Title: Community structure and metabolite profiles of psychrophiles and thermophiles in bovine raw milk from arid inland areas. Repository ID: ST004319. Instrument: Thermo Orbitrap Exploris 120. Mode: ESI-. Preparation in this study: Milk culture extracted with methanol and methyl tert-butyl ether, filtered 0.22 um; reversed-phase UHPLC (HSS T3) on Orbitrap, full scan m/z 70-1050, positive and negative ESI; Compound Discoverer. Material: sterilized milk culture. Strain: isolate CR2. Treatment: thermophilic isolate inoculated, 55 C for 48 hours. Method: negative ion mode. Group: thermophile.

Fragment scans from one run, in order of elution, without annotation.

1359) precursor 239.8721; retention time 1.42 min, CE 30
mz = [239.8712, 74.9910, 192.7863];
ab = [100, 16, 15];

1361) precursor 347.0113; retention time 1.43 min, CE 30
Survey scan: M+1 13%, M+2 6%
mz = [173.0467, 325.9228, 258.9918, 341.9514, 273.8167, 77.9866];
ab = [100, 21, 20, 20, 20, 19];

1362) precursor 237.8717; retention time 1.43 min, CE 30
mz = [237.8711, 132.9339, 59.9043, 134.0481, 103.1026];
ab = [100, 14, 13, 13, 12];

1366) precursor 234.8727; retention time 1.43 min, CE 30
mz = [234.8728, 156.8950, 51.0508, 162.8933];
ab = [100, 3, 2, 2];

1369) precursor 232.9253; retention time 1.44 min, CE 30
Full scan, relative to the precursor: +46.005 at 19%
mz = [232.9258, 54.1479, 93.6902, 97.8936, 126.6296, 165.6980, 72.8867, 85.6652, 104.6761];
ab = [100, 38, 36, 36, 33, 32, 30, 30, 29];

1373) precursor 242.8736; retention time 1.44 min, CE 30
mz = [242.8725, 56.4627, 78.4746, 137.4682, 136.4503];
ab = [100, 24, 23, 22, 19];

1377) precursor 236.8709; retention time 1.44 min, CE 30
mz = [236.8726, 62.4781, 80.3140, 78.2502, 118.7551, 149.7201];
ab = [100, 32, 28, 28, 26, 26];

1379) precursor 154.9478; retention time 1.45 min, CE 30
mz = [154.9481, 111.0201, 62.1758, 149.0051, 72.6885, 125.3839, 75.6522, 122.7902, 108.2860, 126.3789];
ab = [100, 68, 50, 47, 46, 45, 45, 44, 41, 38];

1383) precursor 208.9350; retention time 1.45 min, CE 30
mz = [95.0730, 175.7364];
ab = [100, 93];

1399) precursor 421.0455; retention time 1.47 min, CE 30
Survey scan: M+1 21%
mz = [408.6165, 391.4843, 130.3643, 131.0279, 51.9645, 213.7616, 183.4541];
ab = [100, 95, 94, 93, 93, 84, 84];

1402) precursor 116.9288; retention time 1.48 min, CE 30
mz = [116.9289, 99.9263, 73.0298];
ab = [100, 2, 2];

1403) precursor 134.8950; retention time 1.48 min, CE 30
mz = [134.8951, 48.7116, 125.9215, 93.2330];
ab = [100, 6, 6, 5];

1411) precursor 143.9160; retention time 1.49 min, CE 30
mz = [99.9261, 143.9160, 99.0458];
ab = [100, 28, 4];

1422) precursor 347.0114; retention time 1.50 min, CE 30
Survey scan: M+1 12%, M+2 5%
mz = [68.3248, 116.1392, 79.7289];
ab = [100, 93, 87];

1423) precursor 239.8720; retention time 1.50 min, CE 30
mz = [239.8717, 80.0564, 126.9024];
ab = [100, 20, 18];

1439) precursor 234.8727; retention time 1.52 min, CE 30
mz = [234.8732, 216.8589, 167.2675, 130.6264, 61.5478, 50.9458, 73.3823];
ab = [100, 18, 18, 18, 18, 18, 16];

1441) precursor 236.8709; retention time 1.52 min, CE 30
mz = [236.8710, 182.2645, 118.4391, 77.5102, 51.4084, 61.2436, 52.0944, 75.7679];
ab = [100, 4, 4, 4, 4, 3, 3, 3];

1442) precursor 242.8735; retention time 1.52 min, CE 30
mz = [242.8736, 238.9641, 144.6069, 51.4286];
ab = [100, 25, 23, 20];

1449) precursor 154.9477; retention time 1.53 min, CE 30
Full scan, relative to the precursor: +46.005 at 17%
mz = [154.9484, 111.0210, 75.0530, 51.0505];
ab = [100, 64, 28, 26];

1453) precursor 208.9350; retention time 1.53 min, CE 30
mz = [91.3537, 142.4415, 71.3742, 56.6936, 65.0822, 65.8661, 100.1272];
ab = [100, 96, 94, 93, 89, 78, 76];

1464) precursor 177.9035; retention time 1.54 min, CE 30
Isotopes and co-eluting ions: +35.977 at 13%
mz = [177.9041, 49.5517, 100.0492, 69.2832, 89.2857, 125.9143];
ab = [100, 37, 37, 34, 34, 34];

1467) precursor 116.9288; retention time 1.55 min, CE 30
mz = [116.9289, 99.9260, 73.0298];
ab = [100, 3, 2];

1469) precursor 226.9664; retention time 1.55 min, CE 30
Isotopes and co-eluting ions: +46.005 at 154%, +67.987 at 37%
mz = [147.1601, 79.5479];
ab = [100, 100];

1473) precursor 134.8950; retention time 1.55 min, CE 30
mz = [134.8949, 124.8510];
ab = [100, 6];

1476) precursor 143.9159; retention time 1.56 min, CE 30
mz = [99.9261, 143.9161, 99.0453, 100.9263];
ab = [100, 32, 4, 3];

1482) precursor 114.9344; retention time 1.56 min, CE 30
mz = [114.9345, 71.0145, 78.8448, 89.8617];
ab = [100, 18, 11, 9];

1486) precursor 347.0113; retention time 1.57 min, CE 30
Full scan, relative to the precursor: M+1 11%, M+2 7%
mz = [173.0464, 73.3834, 53.9205, 53.8732];
ab = [100, 38, 37, 33];

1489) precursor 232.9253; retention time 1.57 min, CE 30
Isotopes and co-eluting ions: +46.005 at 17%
mz = [232.9263, 214.9133, 160.6349, 84.4554, 185.0932, 102.3003, 95.8018, 53.2264, 159.7552];
ab = [100, 98, 97, 85, 83, 82, 76, 76, 75];

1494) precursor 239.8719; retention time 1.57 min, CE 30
mz = [239.8704, 235.9922, 61.9575];
ab = [100, 21, 19];

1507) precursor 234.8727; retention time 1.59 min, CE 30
mz = [234.8729, 150.3555, 178.5923, 221.1781];
ab = [100, 18, 16, 16];

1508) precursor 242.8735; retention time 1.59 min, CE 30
mz = [242.8733, 74.4722, 103.4464, 99.3177];
ab = [100, 17, 16, 16];

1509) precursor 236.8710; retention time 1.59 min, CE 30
mz = [236.8725, 121.8000, 98.7128, 70.1977, 101.3188, 54.9534, 136.2384, 120.8535, 58.1881, 103.6605, 151.5128];
ab = [100, 18, 16, 16, 16, 15, 15, 14, 14, 14, 14];

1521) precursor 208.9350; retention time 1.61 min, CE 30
mz = [86.5597, 102.4038, 85.4175, 71.2462];
ab = [100, 97, 82, 79];

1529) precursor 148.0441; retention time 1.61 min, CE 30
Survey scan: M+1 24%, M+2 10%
mz = [46.9963, 114.1855, 40.5949, 50.1390, 41.3423];
ab = [100, 42, 39, 38, 36];

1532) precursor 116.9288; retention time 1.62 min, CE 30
mz = [116.9289, 99.9259, 73.0298];
ab = [100, 2, 2];

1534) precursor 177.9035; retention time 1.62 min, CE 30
mz = [177.9038, 87.3482, 70.5115, 86.0866, 54.6359];
ab = [100, 67, 58, 57, 54];

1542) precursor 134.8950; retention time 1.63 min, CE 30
mz = [134.8951, 51.3550, 59.3414, 81.9432, 85.8072, 94.3229, 67.7378, 83.4175];
ab = [100, 8, 7, 7, 7, 7, 7, 6];

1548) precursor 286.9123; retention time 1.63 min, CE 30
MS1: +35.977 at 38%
mz = [232.9259, 259.0036, 119.5152, 76.5982, 195.0692];
ab = [100, 72, 58, 58, 54];

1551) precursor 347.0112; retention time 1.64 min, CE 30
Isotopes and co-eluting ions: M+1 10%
mz = [173.0463, 51.2670, 239.3056, 50.9149];
ab = [100, 55, 54, 45];

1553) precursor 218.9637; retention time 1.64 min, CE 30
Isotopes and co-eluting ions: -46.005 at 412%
mz = [126.2568, 72.4335, 55.9195, 149.7423, 149.7263];
ab = [100, 79, 76, 69, 67];

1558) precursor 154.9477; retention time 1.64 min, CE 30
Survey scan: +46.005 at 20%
mz = [154.9483, 111.0207, 77.2710, 73.0906, 42.3191];
ab = [100, 81, 48, 44, 39];

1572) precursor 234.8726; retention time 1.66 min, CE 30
mz = [234.8719, 77.1879, 105.1548, 50.9090, 64.3793];
ab = [100, 17, 17, 16, 15];

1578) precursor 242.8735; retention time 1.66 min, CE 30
mz = [242.8728, 174.9572, 118.4415, 109.5508, 56.6049, 77.4476, 184.1328];
ab = [100, 19, 17, 17, 15, 14, 14];

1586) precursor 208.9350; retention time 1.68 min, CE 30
mz = [108.5414, 151.5690, 54.0351, 71.9929];
ab = [100, 95, 91, 91];

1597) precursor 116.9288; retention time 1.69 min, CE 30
mz = [116.9289, 99.9260, 73.0297];
ab = [100, 2, 1];

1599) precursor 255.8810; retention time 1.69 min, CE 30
mz = [255.8809, 237.8699, 119.0501, 167.1788, 134.0752];
ab = [100, 99, 76, 62, 61];

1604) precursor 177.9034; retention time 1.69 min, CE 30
mz = [177.9038, 68.6260, 65.5027, 167.5724];
ab = [100, 38, 38, 35];

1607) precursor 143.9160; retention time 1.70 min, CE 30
mz = [99.9262, 143.9165, 61.0361, 59.0143];
ab = [100, 30, 8, 7];

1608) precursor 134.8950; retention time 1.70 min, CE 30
mz = [134.8951, 84.7114, 54.5709, 47.5418, 47.6981];
ab = [100, 6, 5, 5, 5];

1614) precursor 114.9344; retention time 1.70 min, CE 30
mz = [114.9345, 71.0143, 102.0215, 50.0784];
ab = [100, 14, 7, 7];

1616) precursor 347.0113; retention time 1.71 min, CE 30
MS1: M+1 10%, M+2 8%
mz = [173.0462, 129.0558, 111.1230, 236.1103];
ab = [100, 28, 18, 17];

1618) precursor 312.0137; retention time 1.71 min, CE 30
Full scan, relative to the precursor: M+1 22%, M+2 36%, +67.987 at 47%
mz = [157.9949, 139.9855, 69.7499, 198.4218];
ab = [100, 44, 42, 40];

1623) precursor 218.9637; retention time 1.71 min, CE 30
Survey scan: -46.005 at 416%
mz = [215.0858, 104.1665, 51.0074, 152.7427, 122.6026, 72.8280, 49.5647, 55.1241];
ab = [100, 94, 90, 88, 82, 80, 77, 76];

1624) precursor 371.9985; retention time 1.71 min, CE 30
mz = [198.0334, 369.9348, 112.5355, 156.7511];
ab = [100, 56, 46, 45];

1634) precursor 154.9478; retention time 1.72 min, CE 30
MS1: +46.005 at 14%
mz = [154.9482, 111.0205, 73.1148, 98.8182, 86.2027, 76.5843, 40.5083, 56.0902];
ab = [100, 48, 33, 32, 30, 29, 29, 28];

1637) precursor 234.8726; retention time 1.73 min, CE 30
mz = [234.8728, 118.7128, 102.4499, 197.0568, 145.4629, 151.4740, 208.1319, 82.2519];
ab = [100, 15, 13, 13, 12, 12, 12, 11];

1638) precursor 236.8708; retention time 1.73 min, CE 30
mz = [236.8708, 176.5905, 56.1922, 62.9362];
ab = [100, 19, 17, 16];

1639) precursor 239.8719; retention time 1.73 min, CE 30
mz = [239.8715, 149.1795, 152.3871, 154.7777];
ab = [100, 19, 16, 16];

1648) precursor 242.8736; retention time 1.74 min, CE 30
mz = [242.8746, 148.1038, 123.0149, 224.8628];
ab = [100, 22, 21, 20];

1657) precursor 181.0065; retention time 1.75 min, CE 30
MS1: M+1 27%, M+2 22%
mz = [138.0568, 69.1836, 88.5087, 162.6691, 177.5118, 57.4467, 76.9752, 53.7699];
ab = [100, 85, 84, 84, 80, 77, 76, 69];

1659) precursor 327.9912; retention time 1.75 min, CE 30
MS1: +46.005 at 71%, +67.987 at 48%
mz = [57.3836, 145.4771, 75.8606, 53.1204, 73.8465, 50.4519, 57.6242];
ab = [100, 99, 96, 96, 90, 89, 89];

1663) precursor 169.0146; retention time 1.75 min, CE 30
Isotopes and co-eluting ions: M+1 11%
mz = [125.0248, 169.0141];
ab = [100, 74];

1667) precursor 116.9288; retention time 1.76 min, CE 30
mz = [116.9289, 99.9263, 73.0299];
ab = [100, 2, 1];
